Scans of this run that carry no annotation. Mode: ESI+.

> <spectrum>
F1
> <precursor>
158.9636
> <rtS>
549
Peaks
90.976;100%
145.962;3%
//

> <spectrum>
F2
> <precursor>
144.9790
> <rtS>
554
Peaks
121.966;100%
123.964;3%
131.962;17%
133.961;3%
144.983;31%
//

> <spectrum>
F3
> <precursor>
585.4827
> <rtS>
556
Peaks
82.946;3%
90.976;5%
107.964;3%
117.090;3%
145.099;3%
162.132;3%
184.888;7%
190.903;3%
250.163;4%
262.859;4%
264.267;6%
276.865;3%
283.221;5%
284.922;4%
296.846;3%
302.300;3%
352.802;7%
382.761;3%
391.263;3%
483.249;4%
514.944;3%
536.704;4%
569.509;3%
582.369;6%
582.824;3%
583.309;4%
583.398;10%
585.484;100%
//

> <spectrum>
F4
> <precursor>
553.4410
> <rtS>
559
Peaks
82.071;4%
90.977;9%
119.084;4%
121.099;5%
123.112;5%
137.133;7%
157.100;6%
177.168;8%
183.118;5%
193.199;5%
216.920;9%
223.152;4%
237.159;4%
247.246;12%
265.257;4%
283.117;4%
284.292;4%
298.345;5%
311.296;28%
342.777;4%
353.145;4%
397.295;5%
455.681;4%
460.375;4%
550.631;100%
551.355;4%
551.634;71%
553.444;5%
//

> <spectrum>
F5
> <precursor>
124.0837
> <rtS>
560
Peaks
83.059;3%
105.952;1%
107.060;1%
124.087;100%
//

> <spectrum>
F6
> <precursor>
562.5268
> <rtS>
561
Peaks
90.977;12%
101.864;6%
153.151;6%
158.963;29%
226.953;16%
251.195;7%
264.269;100%
265.271;24%
282.283;13%
283.258;7%
283.281;9%
284.284;7%
294.277;12%
295.287;20%
308.902;6%
333.282;26%
334.271;9%
362.929;11%
543.553;7%
544.452;10%
544.506;46%
545.523;25%
546.519;9%
559.375;11%
559.514;15%
559.874;10%
560.385;7%
560.525;8%
//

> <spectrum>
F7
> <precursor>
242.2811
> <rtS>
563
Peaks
74.939;5%
85.101;14%
135.991;4%
203.879;4%
242.283;100%
//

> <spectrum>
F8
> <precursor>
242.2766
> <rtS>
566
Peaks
86.106;19%
92.987;23%
107.930;33%
107.967;100%
130.968;18%
142.084;23%
175.029;24%
//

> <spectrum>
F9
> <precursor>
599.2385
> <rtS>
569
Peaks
90.974;26%
146.907;33%
153.838;13%
162.905;100%
163.908;35%
184.852;18%
184.891;80%
214.895;19%
228.901;32%
230.897;55%
232.904;64%
239.178;34%
296.147;18%
317.247;19%
348.935;17%
465.231;17%
531.260;22%
532.261;18%
534.487;18%
539.484;17%
549.265;20%
//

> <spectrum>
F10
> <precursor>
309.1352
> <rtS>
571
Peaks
90.976;8%
97.100;5%
100.051;7%
125.139;8%
158.081;6%
175.054;6%
179.070;5%
188.092;5%
190.903;5%
209.127;8%
222.112;5%
224.067;7%
247.248;7%
263.067;5%
269.182;9%
284.020;6%
306.093;5%
307.086;5%
307.190;13%
307.310;5%
309.133;100%
//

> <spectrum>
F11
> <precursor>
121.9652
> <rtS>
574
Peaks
121.966;100%
122.070;5%
122.094;8%
//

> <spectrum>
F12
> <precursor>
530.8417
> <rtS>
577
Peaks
90.976;16%
149.129;5%
158.935;5%
158.963;38%
160.855;6%
164.013;8%
177.100;3%
195.121;4%
200.967;5%
203.187;4%
208.911;3%
218.966;4%
224.885;5%
226.952;100%
227.959;4%
258.934;3%
259.127;5%
284.289;4%
300.099;5%
301.834;4%
305.979;3%
336.921;4%
352.804;6%
392.967;5%
399.187;3%
411.312;3%
465.009;8%
487.969;4%
//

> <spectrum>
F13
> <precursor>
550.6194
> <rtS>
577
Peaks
90.978;51%
99.068;32%
140.065;44%
158.968;25%
161.093;28%
184.862;19%
184.892;19%
195.094;22%
207.108;22%
216.925;67%
249.002;26%
265.247;25%
283.207;28%
296.329;45%
297.334;20%
298.344;100%
299.103;24%
299.355;39%
318.993;22%
326.878;21%
401.289;20%
460.378;55%
482.949;20%
483.383;32%
509.419;21%
509.505;21%
547.383;36%
548.413;32%
//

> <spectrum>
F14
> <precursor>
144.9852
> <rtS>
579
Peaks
121.966;100%
122.969;3%
123.964;6%
131.961;16%
144.983;20%
//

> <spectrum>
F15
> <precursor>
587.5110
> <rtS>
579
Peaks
80.944;20%
90.980;49%
111.081;21%
163.160;37%
197.134;22%
209.193;21%
218.921;21%
247.247;42%
248.857;21%
263.233;25%
265.241;54%
293.003;22%
294.944;21%
311.303;100%
320.866;20%
322.991;23%
352.894;33%
352.985;21%
354.982;20%
359.212;22%
448.018;21%
515.471;25%
548.913;29%
568.029;27%
584.473;21%
584.575;21%
585.480;21%
585.550;27%
//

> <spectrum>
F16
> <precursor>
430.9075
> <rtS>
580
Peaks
90.976;47%
92.981;7%
98.956;7%
123.048;6%
140.068;9%
158.962;21%
165.089;12%
191.101;5%
196.968;9%
211.057;12%
226.951;100%
227.240;7%
227.997;6%
228.955;5%
252.877;8%
295.087;6%
296.876;5%
308.955;7%
311.295;6%
361.040;5%
362.944;8%
363.201;5%
364.901;7%
392.978;10%
428.863;6%
429.171;7%
429.278;6%
429.310;9%
//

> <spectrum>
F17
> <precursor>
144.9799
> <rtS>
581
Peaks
103.955;2%
121.966;100%
122.975;3%
123.962;4%
131.964;18%
144.983;39%
//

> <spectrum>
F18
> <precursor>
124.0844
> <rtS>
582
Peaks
83.059;2%
116.970;1%
124.086;100%
//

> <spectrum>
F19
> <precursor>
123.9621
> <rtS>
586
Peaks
81.042;14%
81.068;20%
83.060;27%
122.092;16%
123.964;100%
//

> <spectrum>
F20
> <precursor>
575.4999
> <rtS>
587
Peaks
90.975;9%
170.034;11%
179.988;12%
183.109;6%
200.950;43%
216.924;10%
226.950;13%
265.214;7%
268.934;9%
295.920;6%
314.273;9%
333.270;8%
336.924;19%
336.988;6%
338.118;6%
369.141;9%
424.913;13%
436.979;8%
437.187;6%
497.806;6%
507.117;6%
572.267;6%
573.034;7%
573.360;17%
573.413;8%
573.500;12%
573.559;7%
575.501;100%
//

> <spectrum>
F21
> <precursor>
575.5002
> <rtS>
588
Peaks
184.892;4%
200.953;8%
227.958;3%
227.986;3%
238.973;3%
280.272;3%
311.306;4%
312.301;3%
333.282;3%
336.927;7%
343.933;3%
358.879;4%
409.191;4%
422.022;3%
442.124;4%
447.060;3%
460.811;3%
500.483;3%
506.987;3%
524.964;4%
527.862;3%
573.232;3%
573.282;3%
573.355;8%
573.508;3%
573.551;3%
573.585;3%
575.502;100%
//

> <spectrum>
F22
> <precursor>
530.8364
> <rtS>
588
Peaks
90.976;15%
127.039;4%
158.963;25%
160.970;3%
190.012;3%
191.907;4%
191.975;3%
208.034;4%
226.952;100%
227.953;5%
229.007;3%
290.807;3%
294.933;7%
305.291;3%
319.007;4%
326.902;3%
334.328;3%
392.005;3%
392.909;3%
395.888;4%
463.159;5%
465.207;6%
465.241;3%
466.238;5%
501.519;4%
510.351;4%
528.388;3%
529.292;4%
//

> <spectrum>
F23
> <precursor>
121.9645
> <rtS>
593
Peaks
121.966;100%
122.093;5%
//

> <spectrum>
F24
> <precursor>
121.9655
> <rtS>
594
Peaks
107.063;5%
121.967;100%
//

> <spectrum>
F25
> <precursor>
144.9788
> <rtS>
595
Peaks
121.966;100%
123.966;3%
131.962;10%
//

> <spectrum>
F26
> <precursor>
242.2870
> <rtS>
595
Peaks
85.098;5%
90.975;4%
107.962;11%
175.035;3%
182.118;4%
201.003;5%
242.285;100%
//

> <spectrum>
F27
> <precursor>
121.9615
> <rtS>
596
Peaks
108.950;100%
//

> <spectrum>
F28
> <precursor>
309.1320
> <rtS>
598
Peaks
97.094;6%
101.067;5%
107.969;6%
169.050;7%
195.977;5%
201.133;5%
225.190;6%
238.275;6%
240.969;6%
242.826;5%
249.253;5%
253.031;6%
270.260;7%
307.080;5%
307.148;5%
309.133;100%
//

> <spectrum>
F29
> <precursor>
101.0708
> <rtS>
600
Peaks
100.073;4%
100.114;5%
101.070;100%
//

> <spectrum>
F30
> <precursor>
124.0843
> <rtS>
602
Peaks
83.058;4%
122.083;1%
124.086;100%
//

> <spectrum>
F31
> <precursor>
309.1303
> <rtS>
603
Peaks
90.975;4%
93.065;6%
106.951;3%
138.136;5%
140.898;3%
193.081;5%
226.954;6%
240.241;7%
241.008;5%
249.264;6%
253.112;5%
262.111;4%
266.007;5%
269.001;6%
290.999;5%
307.084;3%
307.162;12%
309.131;100%
//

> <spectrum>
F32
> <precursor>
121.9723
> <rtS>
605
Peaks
95.049;100%
//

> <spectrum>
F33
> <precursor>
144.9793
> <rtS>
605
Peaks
121.966;100%
123.966;7%
131.963;12%
133.961;3%
144.982;17%
//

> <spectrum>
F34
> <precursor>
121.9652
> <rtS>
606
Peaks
121.966;100%
122.068;15%
122.097;9%
//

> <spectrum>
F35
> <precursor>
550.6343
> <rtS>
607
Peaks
114.146;2%
140.044;2%
154.064;2%
158.966;3%
215.032;1%
216.885;2%
216.918;1%
226.952;11%
242.992;2%
243.939;3%
250.969;3%
269.192;1%
296.331;2%
297.285;2%
298.349;10%
311.935;2%
327.238;2%
347.260;2%
348.960;1%
362.932;1%
389.835;2%
416.863;2%
422.965;2%
488.914;2%
534.664;2%
547.567;3%
548.560;5%
550.630;100%
//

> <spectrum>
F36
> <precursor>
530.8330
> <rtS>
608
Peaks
90.975;30%
158.935;4%
158.964;10%
160.969;8%
170.024;3%
190.960;3%
191.909;3%
216.926;6%
226.952;100%
227.954;9%
273.944;3%
283.262;3%
294.942;6%
295.217;2%
322.965;2%
327.086;3%
331.250;3%
338.930;3%
362.928;4%
391.946;3%
408.940;3%
448.985;3%
465.221;3%
484.895;3%
498.289;3%
515.336;2%
528.510;3%
529.297;2%
//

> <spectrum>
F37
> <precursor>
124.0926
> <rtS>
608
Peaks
83.062;100%
//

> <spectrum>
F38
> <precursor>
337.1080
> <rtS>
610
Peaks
132.995;4%
135.120;3%
153.010;4%
208.909;6%
237.123;4%
271.126;4%
272.300;3%
277.103;4%
296.133;3%
322.129;3%
335.220;3%
337.108;100%
//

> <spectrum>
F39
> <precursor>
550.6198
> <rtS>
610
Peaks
139.036;23%
226.951;78%
243.942;79%
244.954;22%
282.289;41%
296.338;28%
298.286;20%
298.349;100%
318.862;20%
319.061;28%
319.319;21%
321.874;21%
325.156;20%
326.870;22%
345.236;25%
427.375;23%
430.908;25%
481.947;32%
482.208;41%
482.963;25%
483.200;22%
500.993;20%
502.860;21%
505.140;31%
511.331;35%
538.509;23%
547.583;35%
548.605;21%
//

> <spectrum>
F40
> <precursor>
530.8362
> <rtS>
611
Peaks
90.977;21%
158.964;27%
161.015;2%
173.056;3%
176.952;2%
180.132;3%
184.876;2%
225.113;2%
226.952;100%
227.954;6%
256.959;3%
260.095;2%
268.997;3%
294.912;2%
294.940;3%
295.052;2%
362.920;5%
379.001;2%
392.935;2%
396.156;3%
420.041;2%
445.106;2%
447.279;2%
460.926;2%
527.881;3%
529.029;2%
//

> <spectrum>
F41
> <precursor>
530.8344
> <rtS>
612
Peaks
90.977;27%
137.886;4%
148.046;4%
158.965;26%
170.033;4%
173.023;3%
179.154;6%
189.015;4%
194.036;4%
198.965;4%
200.952;5%
226.954;100%
227.960;7%
242.004;4%
249.230;3%
260.976;4%
265.973;5%
279.149;4%
298.970;4%
326.986;4%
327.246;3%
331.948;5%
362.930;7%
363.903;3%
397.037;5%
461.304;4%
496.842;4%
512.138;3%
//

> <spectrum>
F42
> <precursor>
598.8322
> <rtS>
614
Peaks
90.976;26%
158.964;24%
159.960;9%
226.923;7%
226.953;100%
227.957;7%
228.955;7%
288.320;7%
294.921;7%
299.077;6%
336.904;6%
337.109;15%
343.153;7%
362.927;29%
384.309;6%
419.854;6%
430.908;24%
436.953;8%
461.202;6%
471.056;6%
482.955;6%
484.124;6%
486.169;6%
505.909;6%
530.973;6%
532.252;7%
532.962;8%
532.989;10%
//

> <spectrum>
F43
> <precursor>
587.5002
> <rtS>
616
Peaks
123.118;8%
125.091;10%
158.966;35%
174.949;10%
185.970;13%
216.926;24%
218.921;13%
226.950;30%
232.952;10%
284.969;12%
289.070;8%
299.131;9%
331.953;12%
349.975;10%
352.896;13%
386.877;10%
422.979;9%
449.235;9%
517.447;10%
518.985;15%
529.469;8%
583.918;9%
584.427;9%
584.591;9%
584.990;14%
585.483;18%
585.528;8%
587.505;100%
//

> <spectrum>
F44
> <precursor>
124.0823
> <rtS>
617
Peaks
83.061;3%
107.060;1%
115.959;1%
124.086;100%
//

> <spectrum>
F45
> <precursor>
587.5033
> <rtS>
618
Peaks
80.946;6%
90.974;11%
135.005;6%
158.951;6%
175.041;8%
184.887;7%
191.906;9%
216.979;7%
218.127;6%
218.923;9%
223.093;7%
226.951;35%
227.968;9%
255.059;6%
276.966;6%
301.214;8%
305.236;8%
333.281;6%
352.897;13%
358.938;6%
365.119;7%
379.923;8%
408.037;6%
419.205;7%
522.125;7%
584.407;7%
585.525;7%
587.499;100%
//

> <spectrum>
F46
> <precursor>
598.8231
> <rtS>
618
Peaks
84.089;5%
90.977;14%
152.968;6%
158.963;37%
195.975;5%
226.223;6%
226.922;12%
226.950;100%
227.953;6%
228.952;4%
253.872;4%
283.082;7%
294.940;11%
324.892;4%
362.924;20%
368.955;5%
430.879;5%
430.924;8%
432.926;4%
465.013;4%
465.278;4%
529.184;5%
529.987;7%
533.334;4%
535.976;5%
596.605;7%
597.284;4%
597.322;5%
//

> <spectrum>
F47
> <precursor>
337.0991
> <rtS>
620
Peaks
90.975;84%
101.967;87%
132.984;100%
158.962;78%
208.977;40%
235.222;53%
240.090;36%
255.061;56%
269.041;60%
271.058;67%
294.329;78%
295.159;40%
297.340;40%
320.103;58%
335.288;40%
//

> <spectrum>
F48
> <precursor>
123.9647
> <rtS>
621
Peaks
83.059;65%
84.047;26%
102.955;17%
123.965;100%
//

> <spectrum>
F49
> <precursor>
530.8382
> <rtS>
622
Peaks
87.974;3%
90.977;11%
158.963;20%
175.029;3%
190.902;5%
215.132;4%
218.003;5%
226.951;100%
227.165;4%
227.957;8%
283.265;3%
289.953;3%
307.306;4%
315.262;3%
323.914;3%
325.982;5%
337.186;4%
347.022;3%
363.926;3%
365.024;4%
392.988;5%
416.948;4%
420.936;4%
433.351;4%
460.926;3%
463.080;4%
472.003;3%
528.956;3%
//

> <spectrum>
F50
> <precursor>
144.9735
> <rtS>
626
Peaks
121.965;100%
123.963;5%
131.962;12%
//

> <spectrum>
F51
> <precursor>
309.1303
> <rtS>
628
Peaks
90.978;10%
158.969;9%
161.183;4%
174.999;8%
195.975;7%
226.962;5%
236.133;7%
237.109;8%
240.973;5%
241.034;8%
243.945;7%
251.138;5%
266.974;5%
307.184;12%
309.130;100%
//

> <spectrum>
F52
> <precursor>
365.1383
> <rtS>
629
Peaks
90.976;100%
158.965;80%
159.968;5%
178.064;9%
207.130;4%
226.950;41%
227.077;6%
227.958;10%
228.958;4%
275.106;5%
298.990;4%
307.152;4%
324.351;6%
346.160;5%
347.250;7%
362.911;4%
365.141;11%
//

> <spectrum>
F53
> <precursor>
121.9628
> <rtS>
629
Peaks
121.965;100%
122.095;16%
//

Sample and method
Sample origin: Homo sapiens
Instrument: impact
Sample: material: feces; method: C18 reverse phase, ESI positive, Maxis Impact HD; extract: ethanol-water (9:1); clinical group: healthy; time: day 24
Project: Malawi Legume Study
Accession: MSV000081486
